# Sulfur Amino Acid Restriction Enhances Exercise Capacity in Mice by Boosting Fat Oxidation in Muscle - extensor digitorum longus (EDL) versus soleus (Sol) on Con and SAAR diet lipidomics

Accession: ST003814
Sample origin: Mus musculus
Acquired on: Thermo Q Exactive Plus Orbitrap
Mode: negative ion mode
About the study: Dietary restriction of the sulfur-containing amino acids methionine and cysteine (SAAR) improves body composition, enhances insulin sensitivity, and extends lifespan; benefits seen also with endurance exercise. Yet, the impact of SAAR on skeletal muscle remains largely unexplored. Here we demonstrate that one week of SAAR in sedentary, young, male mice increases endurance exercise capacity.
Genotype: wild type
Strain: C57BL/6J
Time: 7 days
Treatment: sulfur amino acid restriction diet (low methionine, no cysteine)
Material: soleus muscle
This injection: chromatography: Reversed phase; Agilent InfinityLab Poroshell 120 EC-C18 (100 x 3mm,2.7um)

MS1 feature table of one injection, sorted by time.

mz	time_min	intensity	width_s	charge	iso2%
431.229	5.57	9.5e5	60	-	-
341.109	5.57	5.0e5	57	-	-
469.185	5.57	4.3e5	18	-	-
249.978	5.57	4.3e5	32	-	-
409.164	5.57	3.4e5	21	-	-
292.025	5.59	1.0e6	25	-	-
434.212	5.59	4.3e5	17	-	-
419.194	5.59	4.3e5	22	-	-
465.235	5.59	4.0e5	22	-	-
263.994	5.59	1.6e5	13	-	-
219.846	5.61	6.8e5	32	-	-
259.816	5.61	5.0e5	35	-	-
505.230	5.61	4.7e5	61	-	-
539.271	5.61	4.0e5	21	-	-
743.372	5.61	2.2e5	25	-	-
329.176	5.66	6.3e5	18	-	-
451.220	5.66	5.0e5	21	-	-
451.256	5.66	3.9e5	36	-	-
547.237	5.66	3.3e5	29	1	-
491.215	5.66	3.2e5	27	-	-
435.187	5.66	2.8e5	18	-	-
389.197	5.68	2.7e5	18	-	-
413.182	5.68	1.4e5	18	-	-
471.201	5.71	1.0e6	24	-	-
545.238	5.71	7.8e5	21	-	-
541.243	5.71	5.6e5	56	-	-
572.257	5.71	5.3e5	21	-	-
498.220	5.71	4.6e5	24	-	-
525.291	5.71	2.4e5	25	-	-
377.183	5.71	1.8e5	21	-	-
498.184	5.71	1.7e5	14	-	-
401.219	5.73	3.9e5	84	-	-
391.198	5.73	2.3e5	27	-	-
577.250	5.73	1.4e5	15	-	-
387.167	5.75	2.8e5	27	-	-
474.244	5.75	1.3e5	13	-	-
377.218	5.78	4.5e5	27	-	-
475.220	5.78	3.8e5	60	-	-
389.219	5.78	2.4e5	34	-	-
251.097	5.78	2.1e5	27	-	-
303.182	5.80	3.3e5	28	-	-
361.224	5.80	2.5e5	36	-	-
461.240	5.82	1.2e6	54	1	-
421.172	5.82	9.9e5	20	1	-
651.324	5.85	8.8e5	50	1	-
489.271	5.85	7.3e5	75	-	-
397.128	5.85	2.7e5	17	-	-
375.203	5.85	1.9e5	29	-	-
725.361	5.87	5.2e5	46	-	-
741.355	5.87	1.6e5	14	-	-
315.124	5.87	1.6e5	14	-	-
761.336	5.87	1.5e5	11	-	-
691.320	5.89	1.6e5	20	-	-
535.241	5.92	5.1e5	43	-	-
525.250	5.92	2.8e5	43	-	-
385.188	5.92	2.1e5	34	-	-
349.130	5.92	1.9e5	8	-	-
688.304	5.92	1.8e5	22	-	-
255.160	5.94	1.0e6	38	-	-
727.376	5.94	5.4e5	47	-	-
445.209	5.94	5.0e5	42	-	-
419.230	5.94	4.4e5	70	-	-
459.225	5.94	4.0e5	63	-	-
431.193	5.94	2.6e5	32	-	-
568.307	5.94	2.1e5	25	-	-
325.130	5.94	1.9e5	15	-	-
577.287	5.96	1.2e6	45	-	-
417.214	5.96	7.2e5	41	-	-
415.234	5.96	4.8e5	96	-	-
387.203	5.96	4.1e5	71	-	-
429.213	5.96	3.8e5	75	-	-
579.268	5.96	3.7e5	74	-	-
531.244	5.96	3.0e5	46	-	-
415.198	5.96	2.9e5	54	-	-
801.413	5.96	2.6e5	32	-	-
509.297	5.96	2.0e5	21	-	-
395.208	5.96	1.8e5	24	-	-
497.216	5.96	1.6e5	20	-	-
329.140	5.99	5.7e5	15	-	-
555.249	5.99	2.3e5	13	-	-
591.266	5.99	2.2e5	32	-	-
397.187	5.99	2.0e5	31	-	-
333.171	5.99	1.9e5	14	-	-
489.235	6.01	1.0e6	57	-	-
453.190	6.01	1.0e6	20	1	35
389.182	6.01	3.8e5	47	-	-
673.322	6.01	2.7e5	32	-	-
610.314	6.01	2.1e5	25	-	-
435.203	6.03	1.0e6	38	1	-
595.298	6.03	8.4e5	57	-	-
519.282	6.03	8.0e5	72	-	-
287.129	6.03	2.9e5	21	-	-
419.266	6.03	2.6e5	17	-	-
480.209	6.03	2.5e5	17	-	-
469.244	6.03	2.3e5	29	-	-
487.218	6.06	2.1e5	34	-	-
339.145	6.06	1.9e5	13	-	-
297.135	6.06	1.9e5	34	-	-
577.322	6.06	1.7e5	28	-	-
503.250	6.08	1.1e6	43	-	-
584.257	6.08	5.8e5	63	-	-
711.381	6.08	4.6e5	47	-	-
211.098	6.08	3.9e5	28	-	-
685.330	6.08	3.5e5	17	-	-
317.161	6.08	2.9e5	43	-	-
212.137	6.08	2.3e5	10	-	-
609.278	6.08	2.2e5	35	-	-
303.160	6.08	2.1e5	14	-	-
520.249	6.08	2.0e5	31	-	-
563.272	6.10	1.2e6	59	-	-
653.340	6.10	8.7e5	56	-	-
647.269	6.10	4.6e5	14	-	-
371.208	6.10	4.1e5	75	-	-
295.119	6.10	3.8e5	18	-	-
531.317	6.10	2.0e5	21	-	-
283.155	6.13	8.7e5	47	-	-
611.293	6.13	8.1e5	17	-	-
557.238	6.13	7.0e5	50	-	-
459.261	6.13	5.9e5	74	-	-
593.319	6.13	4.3e5	74	-	-
331.155	6.13	3.7e5	22	-	-
575.229	6.13	2.9e5	8	-	-
287.150	6.13	2.6e5	45	-	-
857.440	6.13	2.5e5	15	-	-
265.144	6.13	2.2e5	14	-	-
841.371	6.13	2.1e5	6	-	-
877.429	6.15	1.2e6	15	1	-
537.256	6.15	1.1e6	18	-	-
463.220	6.15	9.9e5	25	-	-
221.082	6.15	8.4e5	19	-	-
573.233	6.15	7.1e5	18	-	-
600.251	6.15	6.8e5	18	-	-
510.219	6.15	5.3e5	21	-	-
235.098	6.15	5.2e5	17	-	-
839.367	6.15	5.1e5	12	-	-
783.402	6.15	5.0e5	38	1	-
737.322	6.15	4.7e5	15	-	-
267.124	6.15	4.6e5	46	-	-
327.182	6.15	4.3e5	70	-	-
201.150	6.15	4.2e5	14	-	-
674.288	6.15	3.6e5	21	-	-
273.171	6.15	3.5e5	32	-	-
259.155	6.15	3.5e5	40	-	-
403.234	6.15	3.4e5	64	-	-
473.986	6.15	3.3e5	8	-	-
475.983	6.15	3.2e5	8	-	-
716.336	6.15	3.2e5	65	-	-
785.418	6.15	2.9e5	26	-	-
393.229	6.15	2.9e5	8	-	-
268.192	6.15	2.8e5	6	-	-
535.311	6.15	2.5e5	21	-	-
395.148	6.15	2.4e5	8	-	-
700.340	6.15	2.3e5	33	-	-
792.351	6.17	6.5e5	15	1	-
951.466	6.17	3.7e5	14	-	-
570.276	6.17	3.0e5	32	-	-
744.120	6.17	3.0e5	11	-	-
695.385	6.17	2.9e5	47	-	-
638.348	6.17	2.3e5	40	-	-
387.239	6.17	2.3e5	19	-	-
499.196	6.20	7.2e5	21	-	-
519.245	6.20	7.1e5	64	-	-
663.285	6.20	6.4e5	15	-	-
593.282	6.20	6.3e5	59	-	-
483.201	6.20	5.6e5	35	-	-
693.334	6.20	4.5e5	53	-	-
425.218	6.20	4.5e5	17	-	-
329.161	6.20	3.6e5	50	-	-
742.123	6.20	3.4e5	11	-	-
501.193	6.20	2.8e5	13	-	-
727.334	6.20	2.6e5	32	-	-
772.364	6.20	2.5e5	29	-	-
285.171	6.22	1.3e6	28	-	-
635.329	6.22	1.0e6	53	-	-
709.366	6.22	9.0e5	38	1	-
711.344	6.22	7.9e5	36	-	-
526.214	6.22	6.5e5	18	-	-
345.228	6.22	6.0e5	18	-	-
767.407	6.22	4.1e5	46	-	-
529.264	6.22	3.9e5	75	-	-
707.350	6.22	3.8e5	70	-	-
745.342	6.22	3.7e5	32	-	-
357.135	6.22	3.5e5	11	-	-
589.248	6.22	2.8e5	10	-	-
559.253	6.22	2.6e5	12	-	-
515.249	6.22	2.6e5	53	-	-
561.292	6.24	1.0e6	60	-	-
637.344	6.24	6.5e5	57	-	-
693.371	6.24	5.6e5	50	1	-
609.314	6.24	5.6e5	68	-	-
445.245	6.24	5.6e5	59	-	-
671.307	6.24	5.2e5	32	-	-
633.313	6.24	4.6e5	60	-	-
670.083	6.24	4.2e5	14	-	-
559.276	6.24	3.9e5	66	-	-
399.203	6.24	3.9e5	80	-	-
553.250	6.24	3.7e5	12	-	-
596.297	6.24	3.5e5	77	-	-
626.305	6.24	3.0e5	66	-	-
695.275	6.24	2.6e5	8	-	-
637.308	6.27	1.1e6	40	1	-
579.303	6.27	1.1e6	60	1	-
517.266	6.27	8.7e5	67	-	-
563.307	6.27	7.8e5	66	-	-
443.229	6.27	4.7e5	64	-	-
413.219	6.27	4.4e5	91	-	-
668.086	6.27	4.4e5	15	-	-
703.322	6.27	4.3e5	19	-	-
823.371	6.27	4.1e5	12	-	-
621.239	6.27	3.3e5	10	-	-
343.176	6.27	3.0e5	56	-	-
859.418	6.27	2.7e5	12	-	-
781.387	6.27	2.7e5	56	-	-
839.429	6.27	2.7e5	28	-	-
670.294	6.27	2.7e5	29	-	-
643.275	6.27	2.6e5	24	-	-
709.328	6.27	2.3e5	31	-	-
749.337	6.29	1.0e6	17	1	49
861.434	6.29	9.2e5	17	1	-
399.239	6.29	6.9e5	64	-	-
257.140	6.29	5.9e5	49	-	-
425.159	6.29	5.2e5	17	-	-
564.275	6.29	4.0e5	59	-	-
935.469	6.29	3.8e5	12	-	-
625.306	6.29	3.3e5	87	-	-
621.350	6.29	3.2e5	78	-	-
712.346	6.29	3.2e5	29	-	-
461.277	6.29	3.2e5	60	-	-
679.318	6.29	3.2e5	67	-	-
532.285	6.29	2.9e5	47	-	-
654.301	6.29	2.8e5	42	-	-
471.223	6.29	2.5e5	53	-	-
639.282	6.29	2.4e5	14	-	-
721.402	6.31	9.4e5	11	1	-
785.381	6.31	5.5e5	28	-	-
776.356	6.31	5.3e5	18	1	-
411.179	6.31	4.9e5	12	-	-
603.338	6.31	4.3e5	43	-	-
429.250	6.31	3.7e5	71	-	-
594.279	6.31	3.1e5	68	-	-
841.444	6.31	2.8e5	29	-	-
795.439	6.31	2.8e5	47	-	-
490.018	6.31	2.7e5	6	-	-
732.330	6.31	2.6e5	18	-	-
751.413	6.31	2.5e5	29	-	-
371.172	6.31	2.4e5	12	-	-
309.135	6.31	2.3e5	11	-	-
567.302	6.34	8.0e5	49	1	-
641.333	6.34	6.8e5	22	-	-
619.334	6.34	6.3e5	52	-	-
548.280	6.34	4.4e5	61	-	-
249.113	6.34	4.3e5	45	-	-
698.327	6.34	3.7e5	57	-	-
485.216	6.34	2.3e5	7	-	-
319.155	6.34	2.2e5	61	-	-
702.319	6.36	1.1e6	19	-	-
286.145	6.36	6.8e5	13	-	-
845.438	6.36	6.2e5	22	1	-
341.161	6.36	5.4e5	46	-	-
457.245	6.36	5.2e5	80	-	-
661.305	6.36	4.0e5	52	-	-
271.155	6.36	3.2e5	75	-	-
767.371	6.36	2.8e5	60	-	-
529.242	6.36	2.8e5	10	-	-
723.345	6.36	2.7e5	71	-	-
441.213	6.36	2.6e5	13	-	-
403.270	6.36	2.4e5	7	-	-
647.365	6.38	8.9e5	13	1	-
507.281	6.38	5.8e5	57	-	-
619.297	6.38	4.6e5	57	-	-
597.313	6.38	4.5e5	35	-	-
677.376	6.38	3.4e5	56	-	-
565.323	6.38	2.9e5	67	-	-
721.328	6.38	2.3e5	12	-	-
771.402	6.40	1.2e6	22	1	-
496.204	6.40	1.0e6	13	-	-
427.234	6.40	7.6e5	29	-	-
585.311	6.40	5.2e5	11	-	-
479.251	6.40	3.9e5	25	-	-
633.350	6.40	3.2e5	78	-	-
687.328	6.40	2.6e5	14	-	-
487.256	6.43	1.1e6	22	1	-
511.276	6.43	1.1e6	14	1	-
531.281	6.43	9.2e5	60	-	-
227.129	6.43	9.1e5	53	-	-
523.276	6.43	8.0e5	25	-	-
383.172	6.43	7.6e5	11	-	-
357.229	6.43	6.9e5	54	-	-
603.301	6.43	5.4e5	65	-	-
265.108	6.43	5.1e5	13	-	-
479.214	6.43	4.6e5	13	-	-
551.307	6.43	4.5e5	59	-	-
547.253	6.43	3.9e5	8	-	-
649.308	6.43	3.8e5	61	-	-
509.261	6.43	3.6e5	17	-	-
427.174	6.43	3.4e5	6	-	-
919.473	6.43	3.0e5	10	-	-
485.240	6.43	3.0e5	78	-	-
645.311	6.43	3.0e5	58	-	-
771.360	6.43	2.9e5	54	-	-
315.124	6.43	2.5e5	8	-	-
525.212	6.43	2.3e5	10	-	-
554.246	6.45	1.2e6	17	1	-
659.307	6.45	7.8e5	45	1	-
323.150	6.45	7.4e5	35	-	-
583.254	6.45	7.4e5	31	-	-
449.240	6.45	6.0e5	28	-	-
649.344	6.45	5.6e5	70	-	-
733.343	6.45	5.4e5	19	-	-
237.113	6.45	5.2e5	13	-	-
691.356	6.45	4.7e5	50	-	-
661.344	6.45	4.1e5	60	-	-
760.361	6.45	3.8e5	32	1	-
765.392	6.45	3.6e5	52	-	-
699.337	6.45	3.3e5	56	1	-
557.297	6.45	2.9e5	77	-	-
675.361	6.45	2.7e5	47	-	-
549.257	6.47	1.2e6	28	1	-
473.240	6.47	1.2e6	21	1	-
686.326	6.47	6.6e5	46	-	-
351.182	6.47	6.2e5	47	-	-
697.328	6.47	5.9e5	31	-	-
663.324	6.47	5.0e5	68	1	-
991.497	6.47	4.5e5	14	-	-
547.311	6.47	4.3e5	81	-	-
606.322	6.47	3.9e5	63	-	-
355.177	6.47	3.4e5	84	-	-
809.379	6.47	2.3e5	14	-	-
518.270	6.47	2.1e5	14	-	-
437.240	6.50	1.2e6	13	1	-
473.216	6.50	4.4e5	10	-	-
381.193	6.50	3.9e5	64	-	-
829.442	6.50	3.8e5	31	-	-
735.344	6.50	3.7e5	52	-	-
387.239	6.50	3.4e5	38	-	-
723.381	6.50	3.1e5	56	-	-
335.149	6.50	2.8e5	8	-	-
221.118	6.50	2.8e5	11	-	-
577.323	6.50	2.8e5	58	-	-
829.405	6.50	2.5e5	10	-	-
917.460	6.52	9.3e5	18	1	-
545.296	6.52	4.8e5	74	-	-
325.145	6.52	4.6e5	10	-	-
617.317	6.52	3.5e5	64	-	-
513.270	6.52	3.5e5	71	-	-
569.316	6.52	3.4e5	14	-	-
341.103	6.52	3.3e5	6	-	-
587.265	6.52	3.2e5	57	-	-
355.213	6.54	7.6e5	49	-	-
385.224	6.54	4.2e5	74	-	-
975.503	6.54	4.0e5	17	-	-
445.210	6.54	2.7e5	11	-	-
453.250	6.54	2.4e5	67	-	-
605.318	6.57	1.2e6	60	-	-
533.297	6.57	1.0e6	60	1	-
681.370	6.57	8.4e5	49	1	-
901.465	6.57	7.3e5	22	1	-
612.289	6.57	6.8e5	57	-	-
755.407	6.57	5.6e5	35	1	-
641.297	6.57	5.0e5	60	-	-
747.320	6.57	4.9e5	26	-	-
433.245	6.57	4.5e5	75	-	-
587.306	6.57	3.9e5	61	-	-
879.398	6.57	3.8e5	14	-	-
491.287	6.57	3.5e5	71	-	-
726.358	6.57	2.8e5	40	-	-
823.434	6.57	2.6e5	13	-	-
590.326	6.57	2.3e5	38	-	-
578.288	6.57	2.0e5	17	-	-
827.429	6.59	1.1e6	26	1	-
275.166	6.59	1.1e6	14	-	-
755.371	6.59	8.9e5	15	1	23
265.181	6.59	8.3e5	29	-	-
585.271	6.59	7.9e5	60	-	-
805.363	6.59	7.4e5	17	1	46
663.360	6.59	7.3e5	53	1	-
421.245	6.59	6.0e5	27	-	-
610.273	6.59	5.1e5	47	-	-
677.340	6.59	4.9e5	60	-	-
515.286	6.59	4.9e5	78	-	-
287.187	6.59	4.7e5	38	-	-
668.315	6.59	4.3e5	61	-	-
359.208	6.59	4.0e5	59	-	-
581.317	6.59	3.9e5	22	-	-
832.382	6.59	3.9e5	17	-	-
509.218	6.59	3.1e5	74	-	-
643.310	6.59	3.0e5	54	-	-
793.386	6.59	2.9e5	52	-	-
373.223	6.59	2.7e5	78	-	-
774.341	6.59	2.6e5	7	-	-
463.218	6.59	2.6e5	11	-	-
471.223	6.59	2.4e5	13	-	-
225.113	6.59	2.3e5	14	-	-
211.098	6.59	2.0e5	8	-	-
295.192	6.61	9.0e5	29	-	-
341.197	6.61	7.2e5	64	-	-
575.308	6.61	7.0e5	57	-	-
495.281	6.61	6.8e5	17	-	-
715.332	6.61	5.1e5	50	-	-
409.224	6.61	5.1e5	40	-	-
